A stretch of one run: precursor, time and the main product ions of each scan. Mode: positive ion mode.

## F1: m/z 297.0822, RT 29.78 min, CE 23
very strong (over 60%): [202.0777]
medium (5 to 25%): [232.1288 / 78.9306]

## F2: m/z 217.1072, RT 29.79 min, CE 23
very strong (over 60%): [217.1067 / 202.0780]
strong (25 to 60%): [155.0704]
medium (5 to 25%): [182.0597 / 97.1126 / 76.9185]

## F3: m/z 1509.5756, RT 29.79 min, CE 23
very strong (over 60%): [202.0781]
strong (25 to 60%): [1127.0735 / 681.8057 / 643.2900 / 300.6537 / 223.6580]
medium (5 to 25%): [746.6665 / 703.8234 / 629.1201 / 389.7690 / 234.7209]

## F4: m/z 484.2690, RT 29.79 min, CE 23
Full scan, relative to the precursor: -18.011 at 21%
very strong (over 60%): [202.0778]
medium (5 to 25%): [398.6780 / 342.8271 / 258.2596 / 249.7959 / 247.8249 / 246.7791 / 222.8163 / 197.2205]

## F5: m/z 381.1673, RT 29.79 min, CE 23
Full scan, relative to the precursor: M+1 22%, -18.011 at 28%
very strong (over 60%): [381.1669]
strong (25 to 60%): [202.0776]
medium (5 to 25%): [364.7760 / 312.8607 / 310.9630 / 292.2546 / 106.0303 / 79.9168 / 74.0742]

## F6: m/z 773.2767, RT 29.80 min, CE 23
very strong (over 60%): [202.0781]
strong (25 to 60%): [594.2012 / 303.1884 / 202.1654 / 119.0921 / 101.8690]
medium (5 to 25%): [426.9658]

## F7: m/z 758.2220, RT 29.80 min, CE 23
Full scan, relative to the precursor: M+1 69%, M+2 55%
very strong (over 60%): [299.0618]
strong (25 to 60%): [503.1066 / 429.0885 / 415.0364 / 359.0283 / 355.0697]
medium (5 to 25%): [341.0192 / 281.0507 / 239.0946 / 225.0437 / 221.0850 / 202.0781 / 167.0557 / 149.0449]

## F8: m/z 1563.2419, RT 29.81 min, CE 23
very strong (over 60%): [202.0780]
strong (25 to 60%): [1278.3015 / 1023.2574 / 963.2778 / 946.2184 / 727.6223 / 537.1969 / 535.5373 / 453.9149 / 228.9379 / 206.7839 / 202.7191]

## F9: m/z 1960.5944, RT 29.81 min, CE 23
very strong (over 60%): [1919.8080 / 1462.6023 / 1360.6864 / 1274.4429 / 1239.3695 / 1205.7111 / 1074.3577 / 546.3676 / 534.5179]

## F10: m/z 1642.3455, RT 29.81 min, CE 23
very strong (over 60%): [202.0780]
strong (25 to 60%): [833.7154 / 697.6522]
medium (5 to 25%): [181.1949]

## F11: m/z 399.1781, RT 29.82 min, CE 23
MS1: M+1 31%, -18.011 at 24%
very strong (over 60%): [399.1776]
medium (5 to 25%): [202.0777]
weak (up to 5%): [336.7798 / 308.6656 / 276.2922 / 194.0902 / 164.0684 / 98.0070 / 53.8991]

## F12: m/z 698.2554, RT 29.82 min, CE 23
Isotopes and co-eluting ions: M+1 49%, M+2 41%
very strong (over 60%): [202.0780]
strong (25 to 60%): [369.1218 / 313.1157 / 295.1030 / 239.0945 / 221.0847 / 174.2213]
medium (5 to 25%): [686.9933 / 656.2751 / 599.0407 / 492.8724 / 488.2168 / 160.9671]

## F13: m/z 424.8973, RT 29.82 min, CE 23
very strong (over 60%): [202.0777]
medium (5 to 25%): [394.9886 / 333.7589 / 117.0414 / 56.0556]

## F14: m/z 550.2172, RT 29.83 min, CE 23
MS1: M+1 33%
very strong (over 60%): [202.0779]
medium (5 to 25%): [346.8081 / 162.4568 / 128.0189 / 119.2425 / 77.5939 / 66.1646 / 64.2115]

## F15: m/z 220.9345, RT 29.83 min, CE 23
very strong (over 60%): [202.0782 / 90.9767]
medium (5 to 25%): [197.2471 / 151.8711 / 114.0517]

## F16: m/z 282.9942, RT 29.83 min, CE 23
very strong (over 60%): [202.0781]
medium (5 to 25%): [227.8565 / 51.9625]

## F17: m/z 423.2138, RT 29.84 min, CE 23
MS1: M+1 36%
very strong (over 60%): [423.2138]
strong (25 to 60%): [202.0774]
medium (5 to 25%): [381.1773 / 234.7915 / 153.9044 / 123.8650 / 107.8797 / 50.0710]

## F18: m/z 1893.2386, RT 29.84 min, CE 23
very strong (over 60%): [202.0781]
strong (25 to 60%): [963.0162 / 914.9012 / 911.6707 / 428.4576 / 407.6414 / 310.0836]

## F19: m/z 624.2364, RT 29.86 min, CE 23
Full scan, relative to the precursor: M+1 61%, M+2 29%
very strong (over 60%): [202.0775]
strong (25 to 60%): [482.2286]
medium (5 to 25%): [295.1039 / 243.0787 / 203.0831 / 71.8764]

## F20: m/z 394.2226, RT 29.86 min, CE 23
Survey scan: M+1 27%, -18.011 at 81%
very strong (over 60%): [202.0777]
medium (5 to 25%): [350.8831 / 270.8552 / 269.2209 / 243.9283 / 236.1719 / 191.9251 / 179.0973 / 162.8668 / 155.8661 / 52.9602]

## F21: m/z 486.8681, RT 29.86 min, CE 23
very strong (over 60%): [202.0777]
strong (25 to 60%): [420.7285 / 73.4036 / 58.2881]
medium (5 to 25%): [261.4408]

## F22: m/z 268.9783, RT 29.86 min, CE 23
very strong (over 60%): [202.0777]
medium (5 to 25%): [200.0745 / 199.9921 / 198.0372]

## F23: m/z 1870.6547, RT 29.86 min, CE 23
very strong (over 60%): [202.0782]
strong (25 to 60%): [1719.1968 / 991.8093 / 449.3555 / 439.1320 / 298.3702 / 258.4060]
medium (5 to 25%): [848.6961 / 478.8456]

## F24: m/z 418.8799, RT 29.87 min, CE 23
very strong (over 60%): [202.0778]
strong (25 to 60%): [365.9939 / 330.0289 / 51.9119]
medium (5 to 25%): [343.8684 / 327.8379 / 325.7771]

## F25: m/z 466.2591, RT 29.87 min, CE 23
very strong (over 60%): [202.0778]
strong (25 to 60%): [285.3463 / 261.9066]
medium (5 to 25%): [364.9841 / 156.1937 / 91.9314 / 65.0027]

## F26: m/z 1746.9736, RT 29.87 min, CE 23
very strong (over 60%): [202.0782]
strong (25 to 60%): [1529.9607 / 1453.3268 / 1450.7905 / 1343.9407 / 1316.7356 / 1258.5563 / 1148.9281 / 1099.2810 / 829.1204 / 754.7988 / 644.6230 / 203.0838 / 194.4187]

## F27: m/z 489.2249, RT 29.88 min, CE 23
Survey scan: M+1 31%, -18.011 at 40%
very strong (over 60%): [489.2246]
strong (25 to 60%): [202.0773]
medium (5 to 25%): [408.5847 / 235.7080 / 182.3796 / 146.7478 / 88.1261 / 72.8010 / 65.5916 / 52.7401]

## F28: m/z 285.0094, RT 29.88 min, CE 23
very strong (over 60%): [202.0779]
strong (25 to 60%): [256.2873 / 203.0837]
medium (5 to 25%): [141.1017]

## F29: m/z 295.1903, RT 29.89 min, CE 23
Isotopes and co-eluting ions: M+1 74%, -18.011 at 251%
very strong (over 60%): [202.0780]
strong (25 to 60%): [164.9207 / 158.9642]
medium (5 to 25%): [90.9763 / 72.8868]

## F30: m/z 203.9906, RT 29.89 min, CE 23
very strong (over 60%): [203.9906]
strong (25 to 60%): [202.0779]
medium (5 to 25%): [133.0317 / 123.9444 / 62.8880]

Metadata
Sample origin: Homo sapiens
Mass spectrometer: Thermo Orbitrap Exploris 240
Sample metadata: material: cultured fibroblast cells; strain: HFF-hTERT fibroblasts; time: 24 hours post infection; treatment: HCMV infection (TB40/E-GFP); sample source: Primary human fibroblast cells (HFF)
Dataset: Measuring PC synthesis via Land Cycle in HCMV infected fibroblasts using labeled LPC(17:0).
